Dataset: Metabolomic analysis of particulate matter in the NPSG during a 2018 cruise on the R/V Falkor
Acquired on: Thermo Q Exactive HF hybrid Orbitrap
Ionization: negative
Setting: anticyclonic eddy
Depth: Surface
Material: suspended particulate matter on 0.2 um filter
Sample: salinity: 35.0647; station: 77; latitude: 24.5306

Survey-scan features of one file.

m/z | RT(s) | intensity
93.008 | 97 | 2.1e5
171.138 | 98 | 4.8e5
157.086 | 98 | 1.2e5
60.870 | 99 | 5.1e5
138.066 | 99 | 3.0e5
61.027 | 99 | 2.8e5
89.023 | 99 | 1.1e5
187.133 | 99 | 1.0e5
157.015 | 99 | 9.4e4
145.051 | 100 | 7.8e5
92.024 | 100 | 6.3e5
148.051 | 100 | 4.8e5
123.055 | 100 | 4.5e5
120.056 | 100 | 4.3e5
107.043 | 100 | 4.3e5
134.035 | 100 | 4.3e5
131.035 | 100 | 4.1e5
99.019 | 100 | 3.6e5
111.055 | 100 | 3.4e5
171.067 | 100 | 3.3e5
157.051 | 100 | 3.3e5
189.077 | 100 | 2.2e5
162.066 | 100 | 2.1e5
149.046 | 100 | 1.9e5
191.093 | 100 | 1.2e5
209.094 | 101 | 5.4e5
118.040 | 101 | 3.8e5
130.040 | 101 | 3.8e5
122.035 | 101 | 2.9e5
75.008 | 101 | 2.5e5
144.056 | 101 | 2.0e5
96.056 | 101 | 2.0e5
187.061 | 101 | 1.7e5
198.078 | 101 | 1.7e5
101.023 | 101 | 1.6e5
172.138 | 102 | 3.2e5
389.871 | 102 | 1.8e5
315.145 | 102 | 1.6e5
173.118 | 102 | 1.5e5
374.257 | 103 | 1.7e5
307.140 | 103 | 1.6e5
199.134 | 103 | 1.1e5
81.045 | 104 | 3.2e5
147.067 | 104 | 2.8e5
133.051 | 104 | 2.5e5
125.035 | 104 | 2.4e5
201.113 | 104 | 2.6e5
245.139 | 104 | 1.7e5
143.107 | 105 | 6.9e5
227.356 | 105 | 2.0e5
278.133 | 105 | 1.3e5
182.955 | 105 | 1.2e5
124.998 | 105 | 1.0e5
257.140 | 107 | 1.7e5
159.102 | 107 | 1.0e5
135.970 | 108 | 4.0e5
61.004 | 108 | 1.6e5
215.165 | 108 | 1.4e5
123.901 | 108 | 1.4e5
83.049 | 108 | 1.4e5
229.144 | 108 | 1.2e5
163.963 | 108 | 1.1e5
285.135 | 108 | 8.7e4
169.086 | 109 | 1.6e5
250.920 | 109 | 1.4e5
331.177 | 109 | 1.1e5
60.870 | 110 | 6.6e5
242.176 | 110 | 4.3e5
336.328 | 111 | 1.7e5
391.198 | 111 | 1.4e5
165.018 | 111 | 1.1e5
373.187 | 111 | 9.6e4
129.091 | 112 | 3.8e5
171.102 | 112 | 3.5e5
311.169 | 112 | 1.1e5
377.278 | 112 | 9.3e4
295.907 | 113 | 1.0e5
61.009 | 114 | 1.6e5
199.170 | 115 | 7.5e5
356.885 | 115 | 2.3e5
227.129 | 115 | 1.8e5
331.140 | 115 | 1.2e5
138.941 | 115 | 8.9e4
61.003 | 116 | 3.9e5
383.096 | 116 | 1.6e5
185.118 | 116 | 1.2e5
60.016 | 116 | 1.2e5
416.842 | 116 | 1.0e5
227.353 | 117 | 2.5e5
207.012 | 117 | 1.9e5
145.086 | 117 | 1.9e5
315.145 | 117 | 1.4e5
378.874 | 117 | 1.3e5
60.979 | 117 | 1.2e5
151.039 | 117 | 1.1e5
213.113 | 117 | 9.7e4
160.911 | 118 | 3.2e5
124.998 | 118 | 1.3e5
213.073 | 118 | 9.8e4
158.911 | 119 | 4.4e5
176.843 | 119 | 4.0e5
178.842 | 119 | 2.7e5
180.839 | 119 | 2.6e5
311.169 | 119 | 1.2e5
245.139 | 119 | 1.1e5
718.762 | 119 | 1.1e5
60.957 | 119 | 3.0e5
275.150 | 119 | 1.7e5
123.044 | 119 | 9.2e4
191.092 | 119 | 8.6e4
200.173 | 120 | 1.2e5
303.145 | 120 | 1.2e5
154.086 | 120 | 1.1e5
87.008 | 121 | 4.4e5
185.081 | 121 | 4.3e5
291.145 | 121 | 2.8e5
60.974 | 121 | 1.8e5
83.049 | 121 | 1.6e5
227.092 | 121 | 1.3e5
189.113 | 121 | 1.1e5
60.870 | 122 | 6.8e5
215.092 | 122 | 5.2e5
303.903 | 122 | 2.1e5
243.087 | 122 | 1.7e5
117.091 | 122 | 1.3e5
299.150 | 122 | 1.2e5
259.119 | 123 | 6.4e5
289.129 | 123 | 6.0e5
243.124 | 123 | 4.4e5
157.086 | 123 | 3.5e5
237.124 | 123 | 3.4e5
335.172 | 123 | 3.0e5
241.108 | 123 | 2.6e5
219.124 | 123 | 2.5e5
173.118 | 123 | 2.3e5
273.098 | 123 | 1.9e5
199.097 | 123 | 1.7e5
305.124 | 123 | 1.4e5
127.075 | 123 | 1.4e5
163.076 | 123 | 1.4e5
261.135 | 124 | 5.5e5
129.055 | 124 | 5.3e5
203.092 | 124 | 5.2e5
201.076 | 124 | 3.7e5
245.103 | 124 | 3.5e5
96.976 | 124 | 3.1e5
136.076 | 124 | 2.3e5
235.119 | 124 | 2.2e5
115.039 | 124 | 1.9e5
131.070 | 124 | 1.7e5
205.071 | 125 | 6.1e5
61.009 | 125 | 1.5e5
195.905 | 125 | 1.5e5
117.055 | 125 | 1.2e5
159.102 | 125 | 1.2e5
99.019 | 125 | 1.1e5
148.051 | 126 | 3.7e5
163.062 | 126 | 3.7e5
177.076 | 126 | 3.4e5
124.051 | 126 | 2.8e5
231.087 | 126 | 2.7e5
186.078 | 126 | 2.2e5
122.035 | 126 | 2.0e5
110.035 | 126 | 1.6e5
137.940 | 126 | 1.3e5
128.034 | 126 | 1.3e5
125.035 | 126 | 1.1e5
95.024 | 126 | 9.9e4
194.905 | 127 | 7.0e5
127.039 | 127 | 3.2e5
187.061 | 127 | 1.9e5
142.962 | 127 | 1.6e5
121.028 | 127 | 1.6e5
165.019 | 127 | 1.1e5
93.000 | 127 | 1.0e5
61.017 | 128 | 7.3e5
143.070 | 128 | 3.4e5
150.055 | 128 | 1.5e5
227.356 | 128 | 1.4e5
378.874 | 128 | 1.3e5
263.114 | 128 | 1.2e5
93.018 | 128 | 1.1e5
97.065 | 130 | 3.4e5
60.979 | 130 | 1.6e5
101.034 | 130 | 1.4e5
90.970 | 131 | 1.7e5
286.923 | 131 | 1.2e5
61.027 | 131 | 2.7e5
515.831 | 131 | 1.4e5
117.091 | 131 | 9.5e4
287.114 | 131 | 9.2e4
119.034 | 132 | 1.3e5
61.003 | 133 | 2.8e5
409.867 | 133 | 2.3e5
61.009 | 133 | 1.9e5
75.993 | 133 | 1.8e5
115.039 | 133 | 1.7e5
182.955 | 133 | 1.6e5
247.119 | 133 | 1.4e5
206.937 | 133 | 1.3e5
329.161 | 133 | 9.1e4
159.066 | 134 | 3.9e5
247.082 | 134 | 1.3e5
125.060 | 134 | 1.2e5
392.847 | 134 | 1.1e5
61.027 | 135 | 3.0e5
181.958 | 135 | 1.8e5
495.835 | 135 | 1.2e5
245.140 | 135 | 1.0e5
60.016 | 135 | 1.0e5
272.922 | 136 | 1.2e5
243.160 | 136 | 1.2e5
209.045 | 137 | 2.3e5
110.035 | 137 | 2.1e5
142.962 | 137 | 2.0e5
95.024 | 137 | 1.8e5
178.843 | 137 | 1.3e5
91.029 | 138 | 5.9e5
121.051 | 138 | 3.1e5
189.077 | 138 | 1.8e5
141.965 | 138 | 1.7e5
103.039 | 138 | 1.7e5
167.087 | 138 | 1.3e5
191.092 | 138 | 1.2e5
235.082 | 138 | 9.8e4
173.082 | 139 | 2.0e5
92.020 | 139 | 1.6e5
93.000 | 139 | 1.0e5
130.040 | 140 | 5.6e5
118.040 | 140 | 5.2e5
131.035 | 140 | 4.9e5
157.051 | 140 | 4.7e5
171.067 | 140 | 4.2e5
101.060 | 140 | 3.8e5
163.062 | 140 | 3.1e5
133.051 | 140 | 2.4e5
89.023 | 140 | 1.0e5
60.870 | 141 | 4.7e5
74.990 | 141 | 2.8e5
227.202 | 141 | 1.1e5
217.071 | 141 | 9.3e4
336.328 | 142 | 1.2e5
227.353 | 143 | 1.8e5
100.039 | 143 | 1.1e5
78.918 | 143 | 1.2e5
123.055 | 144 | 3.5e5
147.066 | 144 | 2.1e5
128.034 | 144 | 1.5e5
287.114 | 144 | 1.2e5
95.979 | 145 | 4.5e5
389.871 | 145 | 2.1e5
200.173 | 145 | 1.1e5
272.922 | 146 | 1.4e5
154.946 | 146 | 1.2e5
213.073 | 146 | 1.1e5
60.016 | 146 | 9.7e4
560.876 | 147 | 1.7e5
247.119 | 147 | 1.3e5
285.135 | 147 | 1.1e5
125.035 | 148 | 2.3e5
61.002 | 149 | 6.5e5
60.974 | 149 | 1.7e5
310.878 | 149 | 1.3e5
101.034 | 149 | 9.1e4
61.017 | 150 | 6.6e5
121.028 | 150 | 3.5e5
229.935 | 150 | 1.1e5
114.935 | 151 | 5.1e5
61.998 | 151 | 1.6e5
409.867 | 152 | 1.4e5
123.901 | 153 | 1.8e5
89.023 | 153 | 1.2e5
91.029 | 154 | 7.1e5
65.013 | 154 | 5.8e5
82.029 | 154 | 5.0e5
82.040 | 154 | 4.8e5
92.024 | 154 | 4.3e5
68.013 | 154 | 4.1e5
148.051 | 154 | 3.3e5
136.051 | 154 | 3.3e5
111.055 | 154 | 2.4e5
124.051 | 154 | 1.9e5
111.019 | 154 | 1.4e5
363.166 | 154 | 1.1e5
133.051 | 155 | 3.5e5
122.035 | 155 | 2.5e5
186.078 | 155 | 2.1e5
250.921 | 155 | 1.9e5
111.044 | 155 | 1.3e5
130.040 | 156 | 5.9e5
120.056 | 156 | 5.8e5
131.035 | 156 | 5.8e5
171.067 | 156 | 5.2e5
105.045 | 156 | 4.8e5
121.051 | 156 | 4.7e5
157.051 | 156 | 4.6e5
118.040 | 156 | 4.5e5
134.035 | 156 | 3.7e5
147.067 | 156 | 2.9e5
93.008 | 156 | 2.1e5
61.009 | 156 | 1.5e5
263.114 | 156 | 1.4e5
183.066 | 156 | 1.2e5
202.073 | 156 | 9.1e4
375.203 | 156 | 1.4e5
286.923 | 156 | 1.3e5
65.997 | 157 | 2.7e5
227.351 | 157 | 1.7e5
60.870 | 158 | 5.9e5
117.091 | 158 | 1.0e5
60.016 | 158 | 1.0e5
185.154 | 159 | 2.1e5
347.172 | 159 | 1.9e5
117.055 | 159 | 1.4e5
200.173 | 159 | 1.3e5
130.063 | 160 | 1.5e5
824.726 | 160 | 1.3e5
123.044 | 160 | 1.1e5
190.073 | 160 | 1.1e5
275.150 | 160 | 1.1e5
60.870 | 161 | 5.8e5
378.874 | 161 | 1.1e5
114.019 | 162 | 1.1e5
389.871 | 163 | 1.2e5
153.091 | 163 | 1.1e5
101.023 | 164 | 1.6e5
257.140 | 164 | 9.9e4
114.935 | 166 | 6.4e5
229.144 | 166 | 1.7e5
287.114 | 166 | 1.5e5
312.914 | 166 | 1.2e5
124.990 | 166 | 4.8e5
303.903 | 166 | 1.7e5
560.876 | 166 | 1.5e5
116.933 | 167 | 3.5e5
227.201 | 168 | 1.2e5
154.946 | 168 | 1.1e5
134.035 | 169 | 2.8e5
186.113 | 169 | 2.8e5
111.055 | 169 | 1.9e5
61.009 | 169 | 1.6e5
278.133 | 169 | 1.4e5
169.086 | 169 | 1.2e5
303.145 | 170 | 1.5e5
286.923 | 170 | 1.2e5
225.113 | 170 | 1.1e5
375.203 | 172 | 1.8e5
389.871 | 173 | 1.6e5
157.086 | 173 | 1.3e5
311.169 | 173 | 1.3e5
122.035 | 174 | 2.0e5
93.008 | 174 | 8.9e4
391.197 | 175 | 1.8e5
263.114 | 175 | 1.4e5
339.904 | 176 | 4.6e5
293.176 | 176 | 1.4e5
373.187 | 176 | 1.1e5
109.040 | 177 | 7.5e5
91.029 | 177 | 6.4e5
130.040 | 177 | 4.1e5
105.045 | 177 | 4.0e5
120.056 | 177 | 3.9e5
131.035 | 177 | 3.4e5
118.040 | 177 | 3.3e5
148.051 | 177 | 2.8e5
186.078 | 177 | 2.3e5
136.051 | 177 | 2.3e5
147.066 | 177 | 2.3e5
163.062 | 177 | 2.2e5
133.051 | 177 | 2.1e5
227.348 | 177 | 1.8e5
138.066 | 177 | 1.5e5
96.055 | 177 | 1.3e5
273.135 | 177 | 3.7e5
356.885 | 177 | 2.1e5
257.140 | 177 | 1.6e5
114.935 | 178 | 5.8e5
60.957 | 178 | 3.0e5
275.150 | 178 | 1.3e5
157.015 | 178 | 9.2e4
84.008 | 180 | 1.6e5
199.134 | 180 | 1.3e5
119.034 | 180 | 1.3e5
245.139 | 180 | 1.3e5
312.914 | 180 | 1.3e5
345.156 | 180 | 1.2e5
89.023 | 180 | 1.1e5
249.098 | 180 | 9.9e4
61.009 | 181 | 2.1e5
495.835 | 181 | 1.6e5
299.150 | 181 | 1.0e5
227.092 | 182 | 1.4e5
285.135 | 182 | 1.2e5
243.088 | 182 | 1.1e5
61.027 | 183 | 2.9e5
114.019 | 183 | 1.6e5
217.072 | 183 | 1.2e5
215.165 | 184 | 1.5e5
196.910 | 185 | 5.2e5
60.975 | 185 | 1.8e5
